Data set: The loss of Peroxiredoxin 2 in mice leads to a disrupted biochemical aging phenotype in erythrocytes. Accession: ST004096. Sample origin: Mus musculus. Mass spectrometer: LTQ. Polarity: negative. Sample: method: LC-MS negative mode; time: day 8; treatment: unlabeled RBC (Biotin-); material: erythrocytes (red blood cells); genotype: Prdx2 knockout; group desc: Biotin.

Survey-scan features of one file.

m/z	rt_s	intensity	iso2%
437.4	374	6.2e3	-
879.7	374	5.5e3	-
735.3	374	5.1e3	-
477.5	374	5.0e3	-
929.4	374	4.3e3	-
682.7	374	4.2e3	-
451.5	374	3.3e3	-
482.4	374	2.7e3	-
428.3	374	1.8e3	-
179.1	375	1.5e4	-
870.1	375	1.2e4	-
707.8	375	6.5e3	-
394.6	375	4.3e3	-
386.9	375	4.1e3	-
715.6	375	3.4e3	-
389.0	375	3.1e3	-
464.5	375	9.9e3	-
653.6	375	8.6e3	-
372.2	375	8.3e3	-
315.4	375	7.5e3	-
397.6	375	5.9e3	-
474.6	375	5.8e3	-
733.6	375	3.9e3	-
639.5	375	3.6e3	-
687.6	375	3.1e3	-
908.8	375	3.0e3	-
867.6	375	2.9e3	-
536.7	375	2.9e3	-
667.6	375	8.8e3	-
835.6	375	8.7e3	-
507.2	375	8.5e3	-
607.3	375	8.2e3	-
679.7	375	6.5e3	-
324.5	375	4.9e3	-
688.4	375	4.8e3	-
554.6	375	4.7e3	-
321.5	375	4.6e3	-
414.8	375	4.6e3	-
644.8	375	4.5e3	-
654.1	375	4.3e3	-
665.9	375	3.7e3	-
388.2	375	3.4e3	-
456.3	375	3.3e3	-
618.8	375	3.1e3	-
377.2	375	2.8e3	-
911.9	375	2.6e3	-
865.7	375	2.6e3	-
535.6	375	2.5e3	-
449.5	375	2.0e3	-
793.6	375	1.7e3	-
329.1	376	1.3e4	-
441.2	376	8.2e3	-
677.4	376	6.4e3	-
828.2	376	4.6e3	-
605.7	376	3.8e3	-
593.6	376	3.2e3	-
362.3	376	3.1e3	-
778.9	376	2.9e3	-
429.7	376	2.4e3	-
563.5	376	2.4e3	-
959.2	376	2.2e3	-
292.2	376	1.9e3	-
506.7	376	8.3e3	-
507.8	376	7.5e3	-
678.8	376	6.6e3	-
340.4	376	5.9e3	-
194.2	376	5.7e3	-
100.2	376	5.4e3	-
583.3	376	4.8e3	-
871.3	376	4.7e3	-
479.9	376	4.3e3	-
472.4	376	4.0e3	-
341.8	376	3.9e3	-
352.7	376	3.7e3	-
385.0	376	3.5e3	-
453.5	376	3.2e3	-
658.7	376	3.1e3	-
892.3	376	2.3e3	-
358.2	376	2.2e3	-
489.4	376	1.3e3	-
588.6	377	1.4e4	25
425.3	377	1.2e4	18
692.5	377	8.7e3	-
570.6	377	5.8e3	-
716.8	377	4.8e3	-
895.2	377	3.8e3	-
407.6	377	3.7e3	-
413.6	377	3.5e3	-
416.4	377	3.2e3	-
542.1	377	3.2e3	-
349.3	377	3.1e3	-
383.5	377	2.3e3	-
708.7	377	2.2e3	-
361.7	377	1.9e3	-
372.7	377	1.2e4	-
188.2	377	7.2e3	-
929.8	377	5.7e3	-
259.1	377	4.4e3	-
142.1	377	4.3e3	-
218.2	377	3.5e3	-
308.4	377	2.8e3	-
242.4	377	1.1e4	-
224.2	377	3.9e3	-
249.3	377	3.7e3	-
264.9	377	3.1e3	-
399.2	378	9.9e3	-
328.6	378	9.3e3	-
240.2	378	3.7e3	-
110.2	378	2.4e3	-
264.2	378	2.4e3	-
250.8	378	1.1e4	-
440.7	378	5.4e3	-
373.6	378	4.4e3	-
502.6	378	3.3e3	-
500.4	378	2.5e3	-
376.3	378	2.4e3	-
413.9	378	2.3e3	-
457.5	378	1.7e3	-
514.3	378	1.4e3	-
400.9	379	8.6e3	-
258.6	379	7.2e3	-
312.5	379	7.1e3	-
460.8	379	4.4e3	-
385.7	379	3.7e3	-
374.7	379	3.0e3	-
415.1	379	2.3e3	-
357.0	379	6.7e3	-
462.3	379	4.4e3	-
466.6	379	3.0e3	-
524.1	379	2.9e3	-
428.9	379	2.7e3	-
448.9	379	1.6e3	-
449.8	379	1.4e3	-
219.2	380	1.6e4	-
330.4	380	6.2e3	-
280.3	380	5.9e3	-
235.2	380	3.4e3	-
441.7	380	3.1e3	-
490.8	380	2.4e3	-
349.8	380	2.1e3	-
670.4	380	2.0e3	-
455.6	380	2.0e3	-
384.6	380	1.9e3	-
456.8	380	1.9e3	-
406.0	380	1.5e3	-
608.6	380	1.4e3	-
326.6	380	4.2e3	-
387.6	380	3.3e3	-
613.0	380	3.1e3	-
431.5	380	2.2e3	-
607.5	380	1.9e3	-
541.0	380	1.9e3	-
323.5	380	1.8e3	-
247.3	380	1.7e3	-
454.7	380	1.7e3	-
575.7	380	1.6e3	-
710.5	380	1.4e3	-
515.6	380	1.4e3	-
314.3	381	6.6e3	-
326.3	381	5.2e3	-
370.8	381	4.1e3	-
522.6	381	2.8e3	-
432.8	381	2.7e3	-
434.4	381	2.4e3	-
484.4	381	2.3e3	-
420.1	381	2.2e3	-
655.2	381	2.2e3	-
534.2	381	2.1e3	-
499.8	381	1.7e3	-
549.2	381	1.7e3	-
518.3	381	1.6e3	-
432.0	381	1.4e3	-
493.2	381	1.4e3	-
787.4	381	1.3e3	-
356.6	381	6.7e3	-
250.3	381	5.4e3	-
262.1	381	3.6e3	-
475.9	381	3.4e3	-
266.5	381	3.2e3	-
275.1	381	3.0e3	-
415.6	381	2.7e3	-
459.7	381	2.6e3	-
438.3	381	2.5e3	-
559.7	381	2.1e3	-
290.1	381	1.9e3	-
491.5	381	1.5e3	-
422.6	381	1.5e3	-
704.6	381	1.3e3	-
267.2	381	6.9e3	-
176.2	381	5.9e3	-
463.3	381	2.5e3	-
468.7	381	2.3e3	-
598.7	381	2.0e3	-
491.8	381	1.6e3	-
452.8	381	1.4e3	-
252.5	382	1.2e4	-
259.0	382	1.1e4	-
111.2	382	4.8e3	-
216.2	382	3.9e3	-
322.4	382	2.1e3	-
455.9	382	2.1e3	-
504.7	382	2.0e3	-
438.6	382	1.9e3	-
332.7	382	1.8e3	-
513.8	382	1.6e3	-
594.5	382	1.5e3	-
337.4	382	1.5e3	-
330.7	382	4.4e3	-
398.8	382	4.1e3	-
358.9	382	3.4e3	-
482.5	382	3.1e3	-
324.8	382	2.5e3	-
370.1	382	2.3e3	-
396.5	382	2.0e3	-
631.5	382	1.9e3	-
488.3	382	1.5e3	-
421.6	382	1.4e3	-
156.4	383	4.4e3	-
350.7	383	2.9e3	-
461.2	383	2.8e3	-
480.3	383	2.4e3	-
443.9	383	2.1e3	-
481.5	383	1.7e3	-
642.0	383	1.6e3	-
839.7	383	1.5e3	-
765.8	383	1.5e3	-
483.0	383	1.3e3	-
380.2	383	3.5e3	-
287.5	383	3.0e3	-
434.8	383	2.0e3	-
306.4	383	1.7e3	-
562.7	383	1.6e3	-
478.8	383	1.5e3	-
486.6	383	1.4e3	-
363.2	384	6.8e3	-
286.5	384	6.2e3	-
394.5	384	2.7e3	-
462.7	384	2.7e3	-
420.4	384	2.5e3	-
276.2	384	2.4e3	-
475.3	384	2.1e3	-
484.8	384	2.0e3	-
436.8	384	1.5e3	-
328.9	384	7.7e3	-
258.4	384	4.0e3	-
204.2	384	3.6e3	-
398.4	384	2.9e3	-
476.5	384	2.7e3	-
265.1	384	2.5e3	-
288.3	384	2.4e3	-
636.9	384	2.3e3	-
353.6	384	2.2e3	-
263.1	384	2.1e3	-
524.6	384	2.0e3	-
531.4	384	1.5e3	-
451.7	384	1.4e3	-
410.8	384	1.4e3	-
532.7	384	1.4e3	-
518.6	384	1.4e3	-
136.1	384	1.1e4	-
274.2	384	3.2e3	-
544.5	384	2.3e3	-
573.2	384	2.1e3	-
433.3	384	2.0e3	-
535.3	384	2.0e3	-
450.1	384	1.6e3	-
387.9	384	1.6e3	-
494.0	384	1.5e3	-
485.6	384	1.4e3	-
623.8	384	1.4e3	-
440.3	385	4.7e3	-
379.4	385	2.7e3	-
402.9	385	2.7e3	-
397.1	385	2.1e3	-
490.3	385	1.7e3	-
405.4	385	1.7e3	-
433.7	385	1.5e3	-
460.9	385	2.7e3	-
409.6	385	2.0e3	-
606.1	385	2.0e3	-
288.7	385	1.9e3	-
559.7	385	1.8e3	-
347.0	385	1.8e3	-
487.5	385	1.8e3	-
571.8	385	1.6e3	-
455.2	385	1.5e3	-
515.5	385	1.4e3	-
436.8	386	2.5e3	-
477.7	386	1.7e3	-
341.3	386	1.3e3	-
330.6	386	2.9e3	-
386.6	386	2.2e3	-
345.4	386	1.8e3	-
493.0	387	1.7e3	-
430.7	387	1.6e3	-
500.3	387	1.6e3	-
343.7	387	1.5e3	-
354.1	387	1.5e3	-
601.9	387	1.3e3	-
638.7	387	1.3e3	-
274.2	387	2.5e3	-
586.2	387	2.4e3	-
461.7	387	2.1e3	-
323.1	387	2.0e3	-
467.9	387	2.0e3	-
358.6	387	1.8e3	-
453.4	387	1.7e3	-
642.5	387	1.7e3	-
616.8	387	1.6e3	-
423.6	387	1.6e3	-
523.8	387	2.0e3	-
427.7	387	1.8e3	-
360.4	387	1.7e3	-
467.3	387	1.7e3	-
381.5	387	1.6e3	-
370.3	387	1.5e3	-
508.8	387	1.4e3	-
382.8	387	1.3e3	-
614.5	387	1.3e3	-
363.5	388	7.1e3	-
379.7	388	1.9e3	-
288.2	388	1.8e3	-
417.2	388	1.7e3	-
444.6	388	1.4e3	-
310.7	388	2.4e3	-
474.5	388	2.1e3	-
272.2	388	1.7e3	-
390.6	388	1.3e3	-
329.7	389	2.0e3	-
374.4	389	1.5e3	-
472.5	389	1.4e3	-
589.8	389	1.4e3	-
549.8	389	1.4e3	-
644.8	389	1.3e3	-
455.8	389	1.3e3	-
385.2	389	1.9e3	-
496.7	389	1.7e3	-
431.2	389	1.4e3	-
558.6	389	1.4e3	-
287.2	390	3.0e3	-
378.5	390	1.9e3	-
488.7	390	1.8e3	-
328.3	391	2.5e3	-
403.4	391	1.5e3	-
326.9	391	2.8e3	-
204.1	391	1.9e3	-
344.6	391	1.4e3	-
240.2	392	1.7e3	-
374.1	392	1.6e3	-
709.2	392	1.5e3	-
500.5	392	1.4e3	-
316.8	392	7.7e3	-
375.0	392	1.6e3	-
392.8	392	1.6e3	-
302.3	393	3.6e3	-
362.5	393	2.6e3	-
314.1	393	2.3e3	-
274.1	393	1.6e3	-
315.8	393	2.0e3	-
344.1	393	1.3e3	-
351.2	394	3.8e3	-
247.1	394	2.3e3	-
273.0	394	2.3e3	-
372.8	395	3.5e3	-
398.9	395	2.8e3	-
203.1	395	2.8e3	-
375.8	395	2.1e3	-
289.0	395	1.7e3	-
294.3	395	1.4e3	-
520.8	395	1.6e3	-
326.2	395	1.7e3	-
377.8	395	1.3e3	-
258.4	396	3.5e3	-
246.0	396	3.0e3	-
272.3	396	1.8e3	-
354.4	396	1.5e3	-
332.8	396	2.3e3	-
310.1	396	1.6e3	-
333.7	397	1.5e3	-
316.6	397	6.6e3	-
224.1	397	2.0e3	-
532.8	398	1.5e3	-
379.2	399	1.6e3	-
339.4	399	1.4e3	-
296.3	399	1.3e3	-
315.3	399	1.7e3	-
374.8	399	1.7e3	-
314.1	399	1.5e3	-
417.4	399	1.4e3	-
314.7	400	1.8e3	-
331.4	400	1.7e3	-
363.3	401	4.6e3	-
261.1	401	2.1e3	-
274.5	401	2.0e3	-
294.3	401	1.4e3	-
332.4	401	1.4e3	-
266.9	402	2.5e3	-
250.3	402	1.9e3	-
330.7	402	2.2e3	-
356.6	402	1.4e3	-
